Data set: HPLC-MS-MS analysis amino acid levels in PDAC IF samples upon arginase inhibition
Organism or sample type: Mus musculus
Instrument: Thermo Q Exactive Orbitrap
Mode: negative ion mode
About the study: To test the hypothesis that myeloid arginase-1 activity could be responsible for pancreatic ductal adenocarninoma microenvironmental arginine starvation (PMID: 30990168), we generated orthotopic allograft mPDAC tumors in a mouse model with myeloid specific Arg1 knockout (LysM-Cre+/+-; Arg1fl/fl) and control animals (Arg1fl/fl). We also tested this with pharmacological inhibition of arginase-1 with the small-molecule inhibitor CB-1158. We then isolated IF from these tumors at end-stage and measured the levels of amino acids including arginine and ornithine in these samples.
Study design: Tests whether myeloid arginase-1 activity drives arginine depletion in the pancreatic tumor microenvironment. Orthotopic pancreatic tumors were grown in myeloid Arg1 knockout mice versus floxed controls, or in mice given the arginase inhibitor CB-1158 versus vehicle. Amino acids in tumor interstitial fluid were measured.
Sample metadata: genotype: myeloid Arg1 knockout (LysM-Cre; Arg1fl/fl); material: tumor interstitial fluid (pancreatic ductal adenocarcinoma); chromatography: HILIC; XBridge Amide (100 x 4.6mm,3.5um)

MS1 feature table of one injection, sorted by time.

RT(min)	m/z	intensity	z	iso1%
9.03	168.0779	3.2e5	-	-
9.03	162.0763	2.9e5	-	-
9.03	107.0390	2.6e5	-	-
9.03	446.1519	2.1e5	-	-
9.03	155.0593	1.9e5	-	-
9.03	134.0473	1.8e5	-	-
9.03	227.0593	1.6e5	-	-
9.03	431.1411	1.4e5	-	-
9.03	137.0356	1.4e5	-	-
9.03	253.0375	1.3e5	-	-
9.03	75.0129	1.2e5	-	-
9.03	246.0773	1.2e5	-	-
9.03	95.0250	1.0e5	-	-
9.03	387.1146	7.6e4	-	-
9.03	148.0615	7.0e4	-	-
9.03	165.0777	6.4e4	-	-
9.03	130.0806	6.3e4	-	-
9.03	175.0734	5.6e4	-	-
9.03	171.0411	4.8e4	-	-
9.03	104.0640	3.9e4	-	-
9.06	229.0117	6.7e5	1	7
9.06	268.9831	1.8e5	-	-
9.06	450.1590	1.7e5	-	-
9.06	88.8495	1.6e5	-	-
9.06	322.1040	1.4e5	-	-
9.06	251.0407	1.4e5	-	-
9.06	326.1110	1.3e5	-	-
9.06	247.0335	1.1e5	-	-
9.06	496.1786	9.3e4	-	-
9.06	297.0609	8.4e4	-	-
9.06	280.2362	8.1e4	-	-
9.06	278.0516	7.8e4	-	-
9.06	232.0230	6.9e4	-	-
9.06	157.0618	6.9e4	-	-
9.06	263.0664	6.6e4	-	-
9.06	372.1311	6.0e4	-	-
9.06	89.2011	5.6e4	-	-
9.06	127.0149	5.6e4	-	-
9.06	381.1421	5.0e4	-	-
9.06	255.0350	4.9e4	-	-
9.06	165.0225	4.5e4	-	-
9.06	177.9676	4.3e4	-	-
9.06	104.0432	3.8e4	-	-
9.08	323.0287	3.8e5	-	-
9.08	229.0229	2.5e5	-	-
9.08	115.0400	2.1e5	-	-
9.08	272.0653	1.8e5	-	-
9.08	135.0313	1.4e5	-	-
9.08	78.9593	1.0e5	-	-
9.08	233.0301	1.0e5	-	-
9.08	186.0382	9.5e4	-	-
9.08	190.0456	9.5e4	-	-
9.08	307.0930	6.0e4	-	-
9.08	359.0856	5.0e4	-	-
9.08	180.0378	4.7e4	-	-
9.08	289.9950	4.6e4	-	-
9.08	196.9942	4.1e4	-	-
9.08	116.0254	3.8e4	-	-
9.08	303.9962	3.6e4	-	-
9.08	326.9996	2.5e4	-	-
9.08	89.0094	2.4e4	-	-
9.11	202.0123	7.0e5	-	-
9.11	375.0595	5.4e5	-	-
9.11	206.0194	4.8e5	-	-
9.11	261.0502	4.5e5	-	-
9.11	252.0391	3.6e5	-	-
9.11	329.0304	2.8e5	-	-
9.11	221.0666	2.6e5	-	-
9.11	265.0748	2.1e5	-	-
9.11	221.0306	2.0e5	-	-
9.11	157.0423	1.4e5	-	-
9.11	473.0365	1.2e5	-	-
9.11	499.1068	1.1e5	-	-
9.11	326.9892	9.0e4	-	-
9.11	281.0875	9.0e4	-	-
9.11	210.0284	7.9e4	-	-
9.11	377.0573	7.6e4	-	-
9.11	120.0166	6.8e4	-	-
9.11	276.0789	6.1e4	-	-
9.11	366.9610	5.6e4	-	-
9.11	267.9630	5.4e4	-	-
9.11	299.9895	5.2e4	-	-
9.11	164.0117	5.0e4	-	-
9.11	204.0104	4.3e4	-	-
9.11	227.2016	4.3e4	-	-
9.11	397.9670	4.1e4	-	-
9.11	217.0118	4.0e4	-	-
9.11	92.0256	3.9e4	-	-
9.11	215.0145	3.6e4	-	-
9.11	404.9166	3.5e4	-	-
9.11	121.0392	3.3e4	-	-
9.11	253.0927	2.7e4	-	-
9.13	300.0491	1.6e5	-	-
9.13	266.9677	1.2e5	-	-
9.13	366.9848	1.1e5	-	-
9.13	439.0861	1.0e5	-	-
9.13	364.9453	8.3e4	-	-
9.13	263.0771	5.6e4	-	-
9.13	350.0167	5.4e4	-	-
9.13	216.0280	5.2e4	-	-
9.13	162.9572	5.1e4	-	-
9.13	370.0429	5.1e4	-	-
9.13	359.0278	4.3e4	-	-
9.13	149.0609	3.6e4	-	-
9.13	247.9843	3.2e4	-	-
9.15	130.0509	2.3e5	-	-
9.15	172.9858	1.1e5	-	-
9.15	157.0068	9.4e4	-	-
9.15	398.0265	5.5e4	-	-
9.15	464.9621	4.7e4	-	-
9.15	181.0349	3.3e4	-	-
9.15	462.9222	2.6e4	-	-
9.18	194.9369	1.6e5	-	-
9.18	172.0018	1.4e5	-	-
9.18	128.9595	8.0e4	-	-
9.18	452.9016	7.5e4	-	-
9.18	232.8932	6.2e4	-	-
9.18	330.8796	3.0e4	-	-
9.20	134.9435	4.8e5	-	-
9.20	338.9295	4.7e5	-	-
9.20	154.0576	3.2e5	-	-
9.20	240.9521	2.7e5	-	-
9.20	310.9345	2.5e5	-	-
9.20	408.9116	1.8e5	-	-
9.20	186.0172	1.7e5	-	-
9.20	330.8702	1.7e5	-	-
9.20	328.9006	1.6e5	-	-
9.20	436.9067	1.5e5	-	-
9.20	356.9411	1.1e5	-	-
9.20	340.9277	9.4e4	-	-
9.20	330.8980	9.4e4	-	-
9.20	314.9799	9.0e4	-	-
9.20	426.8779	8.9e4	-	-
9.20	382.9560	8.4e4	-	-
9.20	230.9234	8.2e4	-	-
9.20	454.9183	7.4e4	-	-
9.20	412.9575	6.9e4	-	-
9.20	428.8751	6.4e4	-	-
9.20	118.9307	5.3e4	-	-
9.20	428.8471	5.3e4	-	-
9.20	158.9701	5.1e4	-	-
9.20	242.9502	4.6e4	-	-
9.20	108.9019	4.2e4	-	-
9.23	156.7835	1.9e5	-	-
9.23	188.9994	1.4e5	-	-
9.23	314.8960	5.1e4	-	-
9.23	98.9558	4.7e4	-	-
9.23	258.9636	2.8e4	-	-
9.25	157.1971	2.8e5	-	-
9.25	420.9327	2.6e5	-	-
9.25	392.9375	2.4e5	-	-
9.25	333.0594	2.2e5	-	-
9.25	284.9784	1.1e5	-	-
9.25	97.9769	1.0e5	-	-
9.25	275.0883	9.6e4	-	-
9.25	89.0348	8.8e4	-	-
9.25	314.9238	6.2e4	-	-
9.25	313.0444	4.8e4	-	-
9.25	483.1328	3.9e4	-	-
9.28	322.9555	5.1e5	-	-
9.28	294.9605	2.4e5	-	-
9.28	312.9265	1.5e5	-	-
9.28	245.0763	1.3e5	-	-
9.28	188.0049	1.2e5	-	-
9.28	253.2172	1.0e5	-	-
9.28	236.0653	8.8e4	-	-
9.28	228.0643	6.6e4	-	-
9.28	438.9449	5.5e4	-	-
9.28	490.9149	4.0e4	-	-
9.30	141.0612	7.2e5	-	-
9.30	140.9974	6.7e5	-	-
9.30	224.9782	5.7e5	-	-
9.30	404.9588	3.9e5	-	-
9.30	156.9680	2.1e5	-	-
9.30	269.0044	1.7e5	-	-
9.30	394.9298	1.3e5	-	-
9.30	458.9666	1.3e5	-	-
9.30	92.0346	1.0e5	-	-
9.30	214.9495	8.7e4	-	-
9.30	324.9535	7.8e4	-	-
9.32	141.1928	5.0e5	-	-
9.32	486.9616	2.5e5	-	-
9.32	157.0115	2.3e5	-	-
9.32	278.9864	2.2e5	-	-
9.32	140.8431	2.1e5	-	-
9.32	296.9525	1.6e5	-	-
9.32	376.9638	1.6e5	-	-
9.34	82.0034	2.4e5	-	-
9.37	141.0640	6.8e5	-	-
9.37	99.0062	2.4e5	-	-
9.37	351.0078	1.9e5	-	-
9.37	196.0589	1.1e5	-	-
9.37	97.0263	9.6e4	-	-
9.37	476.9330	7.8e4	-	-
9.39	388.9847	7.4e5	1	16
9.39	141.3665	4.6e5	-	-
9.39	470.9878	4.4e5	-	-
9.39	360.9899	2.5e5	-	-
9.39	378.9555	2.4e5	-	-
9.39	156.0278	2.1e5	-	-
9.39	442.9929	1.9e5	-	-
9.39	112.9857	1.6e5	-	-
9.39	433.0105	1.2e5	-	-
9.39	145.0511	8.5e4	-	-
9.42	170.0436	4.7e5	-	-
9.42	141.8005	3.1e5	-	-
9.42	140.2408	3.1e5	-	-
9.42	225.0617	1.8e5	-	-
9.42	460.9590	1.6e5	-	-
9.42	380.9532	1.0e5	-	-
9.42	307.9847	6.5e4	-	-
9.44	219.1075	8.7e4	-	-
9.49	253.0305	6.7e5	-	-
9.49	223.0108	4.4e5	-	-
9.49	198.9754	3.9e5	-	-
9.49	82.0033	3.6e5	-	-
9.49	284.2675	2.7e5	-	-
9.49	321.0805	2.1e5	-	-
9.49	375.0149	1.2e5	-	-
9.49	117.9758	8.9e4	-	-
9.49	445.9887	6.5e4	-	-
9.49	102.9567	6.1e4	-	-
9.51	280.9785	7.1e5	-	-
9.51	308.0308	1.7e5	-	-
9.51	305.1695	1.7e5	-	-
9.51	472.0372	1.2e5	-	-
9.51	387.2337	8.8e4	-	-
9.51	308.9796	7.6e4	-	-
9.53	335.0339	5.0e5	1	14
9.53	140.9948	4.4e5	-	-
9.53	141.0409	2.5e5	-	-
9.53	140.2385	2.1e5	-	-
9.53	141.7980	1.8e5	-	-
9.53	223.0581	1.2e5	-	-
9.53	140.9013	1.1e5	-	-
9.53	304.9636	8.1e4	-	-
9.53	127.0402	6.8e4	-	-
9.56	222.9820	1.2e5	-	-
9.56	142.0515	9.9e4	-	-
9.56	305.0828	9.2e4	-	-
9.58	305.0375	5.2e5	-	-
9.60	362.9819	5.4e5	1	12
9.60	417.0371	3.0e5	-	-
9.60	96.7584	1.3e5	-	-
9.60	185.0429	1.1e5	-	-
9.60	252.0464	7.7e4	-	-
9.60	129.0385	7.6e4	-	-
9.60	104.0351	4.5e4	-	-
9.63	124.0016	7.3e5	-	-
9.63	141.3673	6.1e5	-	-
9.63	82.0033	4.2e5	-	-
9.63	292.0108	2.4e5	-	-
9.63	374.0144	2.2e5	-	-
9.63	198.0748	1.9e5	-	-
9.63	386.8168	9.3e4	-	-
9.65	212.0903	1.8e5	-	-
9.68	222.9307	2.1e5	-	-
9.68	144.0245	2.1e5	-	-
9.68	446.9822	1.3e5	-	-
9.68	223.0022	1.1e5	-	-
9.70	305.0046	5.5e5	-	-
9.70	387.0000	3.5e5	-	-
9.72	223.0085	6.1e5	-	-
9.72	128.0046	4.9e5	-	-
9.72	127.9964	3.7e5	-	-
9.72	282.9755	2.2e5	-	-
9.72	76.2576	2.2e5	-	-
9.72	155.0323	1.6e5	-	-
9.72	304.8818	1.6e5	-	-
9.72	386.8227	1.1e5	-	-
9.75	444.9847	4.1e5	-	-
9.75	140.2385	3.3e5	-	-
9.75	141.8016	3.2e5	-	-
9.75	305.0089	3.2e5	-	-
9.75	337.2363	8.1e4	-	-
9.77	141.0276	6.7e5	-	-
9.77	140.6689	6.4e5	-	-
9.77	305.0566	1.0e5	-	-
9.77	296.9524	7.9e4	-	-
9.79	97.0264	1.2e5	-	-
9.79	102.0559	7.5e4	-	-
9.82	200.9727	1.3e5	-	-
9.82	219.1075	6.5e4	-	-
9.82	102.9567	6.3e4	-	-
9.84	428.0225	7.2e4	-	-
9.84	463.0132	6.7e4	-	-
9.86	82.0034	3.4e5	-	-
9.86	259.0223	1.1e5	-	-
9.86	239.0162	7.0e4	-	-
9.86	269.0128	6.6e4	-	-
9.86	303.9139	5.3e4	-	-
9.88	299.0062	1.5e5	-	-
9.88	222.9983	7.1e4	-	-
9.91	140.6662	6.5e5	-	-
9.91	92.9280	1.1e5	-	-
9.91	94.9252	9.0e4	-	-
9.91	121.0316	6.7e4	-	-
9.93	141.0039	4.6e5	-	-
9.93	460.9594	4.4e4	-	-
9.95	389.2912	2.2e5	-	-
9.95	223.1108	1.6e5	-	-
9.98	492.9902	1.8e5	-	-
9.98	82.0301	6.1e4	-	-
10.00	140.6659	5.9e5	-	-
10.00	140.9607	4.9e5	-	-
10.00	141.0323	3.9e5	-	-
10.00	410.9876	2.9e5	-	-
10.00	141.8003	2.6e5	-	-
10.00	364.9610	1.5e5	-	-
10.00	381.0094	1.3e5	-	-
10.00	446.9646	9.8e4	-	-
10.00	221.0667	8.6e4	-	-
10.00	89.0335	5.5e4	-	-
10.03	141.0367	6.7e5	-	-
10.03	427.0191	5.7e5	-	-
10.03	141.0302	4.3e5	-	-
10.03	325.9999	1.9e5	-	-
10.03	282.9576	1.8e5	-	-
10.03	408.0033	1.1e5	-	-
10.03	115.0594	6.4e4	-	-
10.05	417.3225	7.1e5	-	-
10.05	141.0748	3.3e5	-	-
10.05	140.2402	2.6e5	-	-
10.05	304.0180	2.0e5	-	-
10.05	140.9765	1.4e5	-	-
10.05	296.9529	5.1e4	-	-
10.07	140.9698	5.0e5	-	-
10.07	141.0393	3.1e5	-	-
10.07	181.0718	5.9e4	-	-
10.07	282.2521	5.3e4	-	-
10.12	78.9592	9.4e4	-	-
10.12	102.0560	6.6e4	-	-
10.14	490.0058	4.4e4	-	-
10.14	267.0904	4.1e4	-	-
10.16	141.0601	5.0e5	-	-
10.16	89.0278	1.9e5	-	-
10.16	89.0025	1.1e5	-	-
10.19	141.0347	5.2e5	-	-
10.19	141.0325	1.5e5	-	-
10.19	141.0661	1.3e5	-	-
10.19	89.0149	6.5e4	-	-
10.19	185.0430	5.9e4	-	-
10.19	121.0393	5.0e4	-	-
10.19	337.2362	4.8e4	-	-
10.19	259.0223	4.4e4	-	-
10.21	178.9728	3.7e5	-	-
10.21	181.0093	3.6e5	-	-
10.21	140.9995	3.0e5	-	-
10.21	122.0226	7.6e4	-	-
10.21	140.9662	7.6e4	-	-
10.21	223.1120	5.4e4	-	-
10.21	426.9619	5.0e4	-	-
10.21	74.0327	2.6e4	-	-
10.24	260.9757	2.0e5	-	-
10.24	418.3260	1.9e5	-	-
10.24	142.9957	6.6e4	-	-
10.24	328.9841	5.2e4	-	-
10.24	227.2017	3.4e4	-	-
10.26	141.0634	7.0e5	-	-
10.26	222.0149	4.0e5	-	-
10.28	246.9809	7.5e4	-	-
10.28	301.0516	5.5e4	-	-
10.28	239.0164	4.2e4	-	-
10.31	265.0747	4.2e5	-	-
10.31	143.9915	3.0e5	-	-
10.31	141.3690	2.7e5	-	-
10.31	120.0166	1.6e5	-	-
10.31	140.9621	1.6e5	-	-
10.31	78.9592	1.4e5	-	-
10.31	180.0377	1.1e5	-	-
10.31	197.0486	1.0e5	-	-
10.31	222.0299	8.7e4	-	-
10.31	215.0148	7.9e4	-	-
10.31	201.0201	6.6e4	-	-
10.31	165.0225	5.9e4	-	-
10.31	227.0593	5.3e4	-	-
10.31	89.2001	5.1e4	-	-
10.31	406.0862	3.9e4	-	-
10.31	344.9585	2.3e4	-	-
10.33	196.9942	2.5e5	-	-
10.33	154.0623	1.7e5	-	-
10.33	125.0434	8.2e4	-	-
10.33	88.8494	5.3e4	-	-
10.33	156.9841	4.7e4	-	-
10.33	257.0155	3.3e4	-	-
10.33	319.9921	2.2e4	-	-
10.35	94.9250	9.2e4	-	-
10.35	108.0424	3.4e4	-	-
10.35	341.9743	2.7e4	-	-
10.35	121.0822	2.4e4	-	-
10.38	163.0735	1.4e5	-	-
10.38	89.0017	1.0e5	-	-
10.38	233.0302	5.5e4	-	-
10.38	140.6697	4.4e4	-	-
10.38	141.0394	3.6e4	-	-
10.38	162.9397	2.5e4	-	-
10.38	131.0462	1.7e4	-	-
10.40	146.9658	4.3e5	-	-
10.40	129.0194	3.5e5	-	-
10.40	119.9469	2.4e5	-	-
